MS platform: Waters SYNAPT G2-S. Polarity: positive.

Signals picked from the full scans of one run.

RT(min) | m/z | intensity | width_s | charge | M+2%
6.62 | 824.7540 | 2.9e2 | 28 | - | -
6.62 | 176.1065 | 2.8e2 | 28 | - | -
6.70 | 111.0921 | 8.6e2 | 40 | - | -
6.70 | 170.0598 | 5.7e2 | 17 | - | -
6.70 | 140.1075 | 4.8e2 | 17 | - | -
6.70 | 266.9985 | 4.7e2 | 41 | - | -
6.70 | 415.2520 | 3.6e2 | 80 | - | -
6.70 | 533.3415 | 3.2e2 | 80 | - | -
6.70 | 271.2029 | 2.8e2 | 28 | - | -
6.70 | 826.4300 | 2.7e2 | 25 | - | -
6.70 | 238.1788 | 2.1e2 | 32 | - | -
6.76 | 194.1178 | 8.7e2 | 20 | - | -
6.76 | 310.2014 | 8.6e2 | 33 | - | -
6.76 | 758.5587 | 8.4e2 | 24 | - | -
6.76 | 230.1390 | 8.0e2 | 15 | - | -
6.76 | 404.1595 | 7.7e2 | 25 | - | -
6.76 | 275.1090 | 6.7e2 | 20 | - | -
6.76 | 204.1128 | 5.9e2 | 32 | - | -
6.76 | 760.5765 | 5.8e2 | 25 | - | -
6.76 | 225.1601 | 5.7e2 | 117 | - | -
6.76 | 121.0404 | 4.9e2 | 28 | - | -
6.76 | 164.1285 | 4.7e2 | 32 | - | -
6.76 | 206.1289 | 4.4e2 | 37 | - | -
6.76 | 242.2844 | 4.3e2 | 88 | - | -
6.76 | 351.0994 | 4.3e2 | 32 | - | -
6.76 | 781.1555 | 3.6e2 | 68 | - | -
6.76 | 170.1181 | 3.4e2 | 33 | - | -
6.76 | 413.2671 | 3.0e2 | 40 | - | -
6.76 | 600.4692 | 2.7e2 | 118 | - | -
6.81 | 384.1816 | 9.2e2 | 25 | - | -
6.81 | 148.1339 | 9.2e2 | 20 | - | -
6.81 | 214.0921 | 9.1e2 | 16 | - | -
6.81 | 297.2170 | 4.5e2 | 52 | - | -
6.81 | 127.0735 | 4.4e2 | 40 | - | -
6.81 | 503.1090 | 3.8e2 | 25 | - | -
6.81 | 354.2832 | 3.4e2 | 61 | - | -
6.81 | 343.0138 | 3.4e2 | 40 | - | -
6.81 | 430.2442 | 3.1e2 | 45 | - | -
6.81 | 787.5927 | 2.5e2 | 20 | - | -
6.89 | 357.0681 | 5.2e2 | 52 | - | -
6.89 | 476.3049 | 4.3e2 | 28 | - | -
6.89 | 457.2727 | 4.1e2 | 53 | - | -
6.89 | 144.0659 | 3.5e2 | 28 | - | -
6.89 | 848.7670 | 3.3e2 | 25 | - | -
6.95 | 836.2460 | 7.2e2 | 88 | - | -
6.95 | 114.8936 | 6.5e2 | 53 | - | -
6.95 | 168.0668 | 4.1e2 | 12 | - | -
6.95 | 459.4763 | 3.9e2 | 149 | - | -
6.95 | 497.2347 | 2.9e2 | 36 | - | -
7.03 | 139.9151 | 3.5e2 | 48 | - | -
7.03 | 527.2433 | 2.6e2 | 28 | - | -
7.03 | 807.5757 | 2.5e2 | 25 | - | -
7.09 | 144.9279 | 5.4e2 | 56 | - | -
7.09 | 105.1039 | 4.4e2 | 20 | - | -
7.09 | 761.3897 | 2.1e2 | 36 | - | -
7.17 | 183.0623 | 5.3e2 | 15 | - | -
7.17 | 483.2219 | 4.1e2 | 89 | - | -
7.17 | 212.9790 | 3.5e2 | 16 | - | -
7.17 | 585.2868 | 3.0e2 | 25 | - | -
7.17 | 541.2584 | 2.2e2 | 31 | - | -
7.22 | 216.0543 | 8.4e2 | 15 | - | -
7.22 | 251.0083 | 7.3e2 | 16 | - | -
7.22 | 202.1075 | 5.8e2 | 23 | - | -
7.22 | 135.0303 | 5.7e2 | 16 | - | -
7.22 | 118.3412 | 4.2e2 | 24 | - | -
7.22 | 102.9687 | 2.8e2 | 40 | - | -
7.28 | 200.1280 | 3.1e2 | 28 | - | -
7.36 | 178.8734 | 4.6e2 | 44 | - | -
7.36 | 162.8996 | 3.4e2 | 36 | - | -
7.36 | 266.1943 | 3.1e2 | 48 | - | -
7.36 | 200.9891 | 2.2e2 | 36 | - | -
7.36 | 118.1026 | 2.1e2 | 15 | - | -
7.42 | 133.0326 | 7.8e2 | 20 | - | -
7.42 | 721.4951 | 7.4e2 | 56 | - | -
7.42 | 455.3333 | 7.3e2 | 20 | - | -
7.42 | 551.6305 | 3.0e2 | 44 | - | -
7.42 | 118.3104 | 3.0e2 | 23 | - | -
7.42 | 782.1511 | 2.5e2 | 25 | - | -
7.42 | 178.1239 | 2.5e2 | 36 | - | -
7.42 | 388.2542 | 2.1e2 | 36 | - | -
7.50 | 483.2165 | 3.3e2 | 36 | - | -
7.50 | 103.9560 | 3.1e2 | 84 | - | -
7.50 | 125.0283 | 2.5e2 | 43 | - | -
7.50 | 132.0559 | 1.7e2 | 25 | - | -
7.55 | 116.9683 | 9.0e2 | 20 | - | -
7.55 | 222.1697 | 8.5e2 | 41 | - | -
7.55 | 751.2264 | 7.8e2 | 53 | 1 | -
7.55 | 725.2240 | 7.0e2 | 33 | 1 | -
7.55 | 177.1135 | 4.9e2 | 28 | - | -
7.55 | 267.9663 | 4.7e2 | 28 | - | -
7.55 | 170.1296 | 4.3e2 | 32 | - | -
7.55 | 520.3343 | 3.4e2 | 84 | - | -
7.55 | 209.9155 | 3.3e2 | 28 | - | -
7.55 | 515.5326 | 3.2e2 | 69 | - | -
7.55 | 162.0075 | 2.7e2 | 20 | - | -
7.55 | 363.3091 | 2.5e2 | 31 | - | -
7.63 | 122.9809 | 6.2e2 | 44 | - | -
7.63 | 238.0932 | 4.0e2 | 25 | - | -
7.63 | 556.4433 | 2.7e2 | 51 | - | -
7.63 | 211.9138 | 2.4e2 | 36 | - | -
7.63 | 286.3098 | 2.4e2 | 41 | - | -
7.63 | 105.9539 | 2.2e2 | 36 | - | -
7.63 | 125.1085 | 1.9e2 | 23 | - | -
7.63 | 204.1118 | 1.7e2 | 20 | - | -
7.69 | 514.5382 | 4.9e2 | 28 | - | -
7.69 | 799.8751 | 4.1e2 | 40 | - | -
7.69 | 305.1557 | 3.9e2 | 112 | - | -
7.69 | 176.1279 | 3.9e2 | 44 | - | -
7.69 | 297.0463 | 3.8e2 | 73 | - | -
7.69 | 341.3521 | 3.4e2 | 31 | - | -
7.69 | 497.9226 | 3.3e2 | 48 | - | -
7.69 | 269.9634 | 3.2e2 | 28 | - | -
7.69 | 274.1668 | 2.7e2 | 20 | - | -
7.69 | 175.1322 | 2.6e2 | 64 | - | -
7.69 | 174.0902 | 2.2e2 | 33 | - | -
7.75 | 261.1298 | 6.4e2 | 61 | - | -
7.75 | 674.8732 | 6.0e2 | 25 | - | -
7.75 | 721.5153 | 5.6e2 | 36 | - | -
7.75 | 326.3731 | 4.7e2 | 33 | - | -
7.75 | 513.9024 | 4.2e2 | 28 | - | -
7.75 | 111.0922 | 3.4e2 | 48 | - | -
7.83 | 140.0021 | 8.4e2 | 56 | - | -
7.83 | 658.8956 | 7.6e2 | 48 | - | -
7.83 | 636.8964 | 4.3e2 | 28 | - | -
7.83 | 805.8882 | 3.4e2 | 28 | - | -
7.83 | 527.8671 | 2.7e2 | 28 | - | -
7.89 | 527.8747 | 4.4e2 | 40 | - | -
7.89 | 676.8680 | 4.4e2 | 23 | - | -
7.89 | 783.8948 | 4.2e2 | 36 | - | -
7.89 | 369.3832 | 4.1e2 | 156 | - | -
7.89 | 439.1917 | 3.6e2 | 21 | - | -
7.89 | 357.2102 | 3.5e2 | 61 | - | -
7.89 | 660.8930 | 3.4e2 | 28 | - | -
7.96 | 212.1033 | 7.2e2 | 21 | - | -
7.96 | 722.5064 | 6.5e2 | 51 | 1 | -
7.96 | 124.0874 | 6.5e2 | 43 | - | -
7.96 | 294.9854 | 5.5e2 | 28 | - | -
7.96 | 283.1224 | 5.4e2 | 28 | - | -
7.96 | 408.9428 | 3.9e2 | 25 | - | -
7.96 | 745.9529 | 3.2e2 | 16 | - | -
7.96 | 468.3882 | 2.2e2 | 28 | - | -
8.02 | 233.0630 | 9.2e2 | 20 | - | -
8.02 | 620.9320 | 9.0e2 | 43 | - | -
8.02 | 101.0089 | 6.9e2 | 43 | - | -
8.02 | 164.1282 | 6.0e2 | 40 | - | -
8.02 | 821.8669 | 4.7e2 | 45 | - | -
8.02 | 187.9572 | 4.1e2 | 48 | - | -
8.02 | 459.9583 | 3.6e2 | 20 | - | -
8.02 | 761.9200 | 3.6e2 | 43 | - | -
8.02 | 783.9095 | 3.6e2 | 52 | - | -
8.02 | 604.9542 | 3.5e2 | 23 | - | -
8.02 | 354.2834 | 3.1e2 | 45 | - | -
8.02 | 280.1923 | 3.0e2 | 53 | - | -
8.02 | 347.1826 | 2.9e2 | 79 | - | -
8.10 | 701.9837 | 8.3e2 | 20 | - | -
8.10 | 182.0813 | 8.1e2 | 23 | - | -
8.10 | 256.9639 | 7.3e2 | 40 | - | -
8.10 | 598.9488 | 6.9e2 | 25 | - | -
8.10 | 125.0257 | 5.8e2 | 76 | - | -
8.10 | 620.9260 | 5.8e2 | 28 | - | -
8.10 | 241.2351 | 4.7e2 | 56 | - | -
8.10 | 165.9640 | 4.6e2 | 23 | - | -
8.10 | 108.9959 | 3.8e2 | 28 | - | -
8.10 | 491.9129 | 3.4e2 | 23 | - | -
8.10 | 312.2269 | 3.1e2 | 36 | - | -
8.16 | 147.9920 | 9.2e2 | 33 | - | -
8.16 | 795.0482 | 9.0e2 | 17 | - | -
8.16 | 144.1389 | 8.4e2 | 15 | - | -
8.16 | 110.0076 | 8.0e2 | 12 | - | -
8.16 | 723.9647 | 7.9e2 | 20 | - | -
8.16 | 833.0181 | 7.3e2 | 28 | - | -
8.16 | 664.0300 | 6.2e2 | 17 | - | -
8.16 | 204.9961 | 5.8e2 | 20 | - | -
8.16 | 294.9881 | 5.4e2 | 20 | - | -
8.16 | 294.9999 | 5.2e2 | 40 | - | -
8.16 | 437.9783 | 5.2e2 | 28 | - | -
8.16 | 245.9716 | 4.8e2 | 45 | - | -
8.16 | 285.3319 | 4.4e2 | 28 | - | -
8.16 | 100.0762 | 4.3e2 | 48 | - | -
8.16 | 375.0975 | 3.6e2 | 52 | - | -
8.16 | 652.8805 | 3.5e2 | 48 | - | -
8.16 | 236.1643 | 3.5e2 | 40 | - | -
8.16 | 453.9578 | 3.4e2 | 20 | - | -
8.16 | 102.9686 | 3.4e2 | 28 | - | -
8.16 | 166.0011 | 3.1e2 | 35 | - | -
8.16 | 600.4743 | 2.0e2 | 33 | - | -
8.16 | 462.2867 | 1.8e2 | 36 | - | -
8.22 | 636.9054 | 9.1e2 | 28 | - | -
8.22 | 848.9792 | 8.7e2 | 48 | - | -
8.22 | 327.1995 | 7.4e2 | 45 | - | -
8.22 | 369.2485 | 7.1e2 | 33 | - | -
8.22 | 206.1399 | 4.5e2 | 53 | - | -
8.22 | 343.2943 | 4.2e2 | 48 | - | -
8.22 | 170.1364 | 3.8e2 | 36 | - | -
8.22 | 294.2038 | 3.4e2 | 43 | - | -
8.22 | 228.1527 | 2.8e2 | 28 | - | -
8.22 | 664.4611 | 2.5e2 | 80 | - | -
8.22 | 173.0788 | 2.3e2 | 20 | - | -
8.30 | 195.1215 | 7.5e2 | 48 | - | -
8.30 | 642.9219 | 6.2e2 | 43 | - | -
